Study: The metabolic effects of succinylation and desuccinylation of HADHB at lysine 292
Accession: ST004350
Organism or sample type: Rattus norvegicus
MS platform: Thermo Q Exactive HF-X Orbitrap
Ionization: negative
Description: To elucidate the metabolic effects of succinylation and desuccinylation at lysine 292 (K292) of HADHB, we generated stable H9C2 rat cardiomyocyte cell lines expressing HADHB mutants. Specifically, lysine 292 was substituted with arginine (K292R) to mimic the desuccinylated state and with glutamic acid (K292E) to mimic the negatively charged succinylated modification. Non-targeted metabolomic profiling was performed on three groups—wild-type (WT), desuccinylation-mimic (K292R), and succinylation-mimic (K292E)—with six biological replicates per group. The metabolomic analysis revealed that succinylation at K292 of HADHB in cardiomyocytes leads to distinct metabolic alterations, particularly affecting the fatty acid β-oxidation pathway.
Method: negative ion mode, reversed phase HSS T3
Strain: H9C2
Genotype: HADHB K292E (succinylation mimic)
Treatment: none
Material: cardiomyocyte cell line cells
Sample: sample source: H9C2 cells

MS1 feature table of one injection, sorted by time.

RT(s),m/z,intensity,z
93,298.9305,1.5e6,-
93,324.9605,8.8e5,-
93,96.9517,7.0e5,-
93,621.9745,5.7e5,-
93,100.0394,5.1e5,-
93,112.9408,4.9e5,-
93,130.0582,4.3e5,-
93,172.9975,3.8e5,-
94,151.0424,2.6e6,-
94,305.0685,1.6e6,-
94,147.0653,7.9e5,-
94,240.4842,6.6e5,-
94,180.9889,5.3e5,-
94,155.8649,4.0e5,-
94,376.1181,1.3e6,-
94,327.9346,1.1e6,-
94,143.0203,6.0e5,-
94,253.0318,5.8e5,-
94,327.0503,5.6e5,-
94,145.0131,4.9e5,-
94,297.9450,4.8e5,-
95,89.9948,1.2e6,-
95,95.0240,1.2e6,-
95,604.0698,4.9e5,-
95,124.0504,4.5e5,-
95,184.8854,4.2e5,-
96,588.0737,5.4e5,-
96,87.0109,5.3e5,-
97,137.0715,5.5e5,-
97,158.1258,5.3e5,-
97,94.0287,4.6e5,-
97,156.0290,4.2e5,-
98,157.0128,6.3e5,-
98,118.0398,4.9e5,-
99,75.0078,2.0e6,-
99,114.0186,1.6e6,-
99,113.0344,1.5e6,-
99,136.0506,9.1e5,-
99,100.0029,8.7e5,-
99,141.0288,5.5e5,-
99,463.9965,5.2e5,-
99,160.8917,4.4e5,-
99,159.8927,4.1e5,-
99,123.0190,3.9e5,-
100,116.0343,2.4e6,-
100,111.0439,4.3e5,-
100,195.0548,4.2e5,-
100,131.0338,3.2e6,-
100,424.9756,1.2e6,-
100,211.1330,5.7e5,-
100,181.0702,4.0e5,-
100,103.0025,3.8e5,-
100,483.9801,3.8e5,-
101,142.0501,1.6e6,-
101,108.0443,6.3e5,-
101,112.9982,5.7e5,-
101,108.0194,4.5e5,-
102,279.9882,6.9e5,-
102,171.0931,4.8e5,-
103,214.0709,1.0e6,-
103,361.4855,6.7e5,-
103,126.0298,6.3e5,-
103,190.0261,5.4e5,-
103,79.9563,3.7e5,-
103,471.0889,1.3e6,-
103,366.0328,1.3e6,-
103,165.0671,1.0e6,-
103,276.0853,9.2e5,-
103,410.0821,4.6e5,-
103,110.8979,4.1e5,-
104,262.0476,5.1e6,1
104,329.1492,1.2e6,-
104,723.9746,8.1e5,-
104,433.1341,7.9e5,-
104,300.0035,6.2e5,-
104,343.9857,4.7e5,-
104,118.9259,3.9e5,-
104,296.9509,3.6e5,-
105,180.0660,2.5e6,-
105,200.0468,1.8e6,-
105,341.9883,1.4e6,-
105,196.0604,9.7e5,-
105,183.0340,7.5e5,-
105,409.0898,7.1e5,-
105,202.0449,6.7e5,-
105,198.0763,6.1e5,-
105,130.9506,3.8e5,-
105,153.0548,3.5e5,-
105,293.0539,1.6e6,-
105,102.0186,1.4e6,-
105,338.0315,6.3e5,-
105,169.0497,5.4e5,-
105,149.0234,5.1e5,-
105,152.8827,5.0e5,-
105,377.0320,4.4e5,-
105,253.0313,4.3e5,-
106,86.0236,1.7e6,-
106,85.0031,1.6e6,-
106,328.0781,1.6e6,-
106,125.0345,1.5e6,-
106,84.0080,1.4e6,-
106,97.0395,1.2e6,-
106,88.0030,1.2e6,-
106,99.0189,8.7e5,-
106,82.0287,8.6e5,-
106,147.0111,8.0e5,-
106,304.0325,7.5e5,-
106,91.0026,6.3e5,-
106,134.0348,5.5e5,-
106,140.0455,5.4e5,-
106,283.9543,5.3e5,-
106,157.0607,5.1e5,-
106,126.0185,4.8e5,-
106,194.9671,3.9e5,-
106,156.9167,3.8e5,-
106,272.0886,3.8e5,-
106,240.1026,3.5e5,-
107,99.0078,1.9e6,-
107,159.0290,1.1e6,-
107,295.0501,6.6e5,-
107,80.9620,4.0e5,-
108,197.0419,5.2e5,-
108,83.0352,4.4e5,-
108,108.0194,4.2e5,-
108,272.8420,3.7e5,-
109,96.9755,1.6e6,-
109,549.9529,4.0e5,-
109,173.1172,5.6e5,-
109,280.9801,4.5e5,-
109,109.0284,4.1e5,-
110,143.0203,4.4e5,-
110,184.8855,3.7e5,-
111,298.9302,8.0e5,-
111,223.0290,5.0e5,-
111,156.9152,4.6e5,-
111,199.8043,4.5e5,-
111,200.9440,3.9e5,-
112,199.0588,6.3e5,-
112,146.9649,5.0e5,-
112,207.0503,4.2e5,-
112,129.0295,4.0e5,-
112,163.0754,3.8e5,-
112,238.9280,3.6e5,-
112,223.0182,2.6e6,-
112,198.9747,6.0e5,-
112,140.0344,5.8e5,-
112,136.0393,4.6e5,-
112,170.8324,3.5e5,-
113,412.0848,4.1e5,-
114,265.0935,1.8e6,-
114,90.0266,2.1e6,-
114,197.8073,7.9e5,-
114,156.0290,4.0e5,-
114,314.9781,3.9e5,-
115,170.9011,5.8e5,-
115,173.0448,4.3e5,-
115,416.0568,3.8e5,-
115,242.1751,3.6e5,-
116,394.0735,2.8e6,1
116,524.9291,1.2e6,-
116,567.9165,1.0e6,-
116,208.9300,1.0e6,-
116,210.9090,6.1e5,-
116,89.0297,4.7e5,-
116,628.0551,4.2e5,-
116,282.4561,3.8e5,-
117,558.9008,1.4e6,-
117,495.1013,8.1e5,-
117,271.4467,5.3e5,-
117,258.9134,4.6e5,-
117,387.0258,4.0e5,-
117,160.0605,3.6e5,-
118,283.4541,2.2e6,-
118,174.9457,7.7e5,-
118,618.9217,6.4e5,-
118,282.9558,6.4e5,-
118,221.0242,5.5e5,-
118,97.0649,4.7e5,-
118,165.0313,4.3e5,-
118,234.8684,4.2e5,-
118,100.0392,4.1e5,-
118,153.0215,3.9e5,-
118,137.0715,1.3e6,-
118,301.1087,6.0e5,-
118,91.0284,5.9e5,-
118,179.0134,5.1e5,-
118,144.1018,4.8e5,-
118,217.0270,4.5e5,-
118,181.0087,3.9e5,-
119,352.0636,5.0e5,-
119,118.0398,4.1e5,-
120,282.2515,5.9e5,-
120,595.8898,4.5e5,-
120,686.1373,4.2e5,-
120,96.9754,1.3e6,-
120,396.0208,8.3e5,-
120,316.4209,8.2e5,-
120,318.0283,4.4e5,-
120,192.0227,4.4e5,-
120,458.1789,4.4e5,-
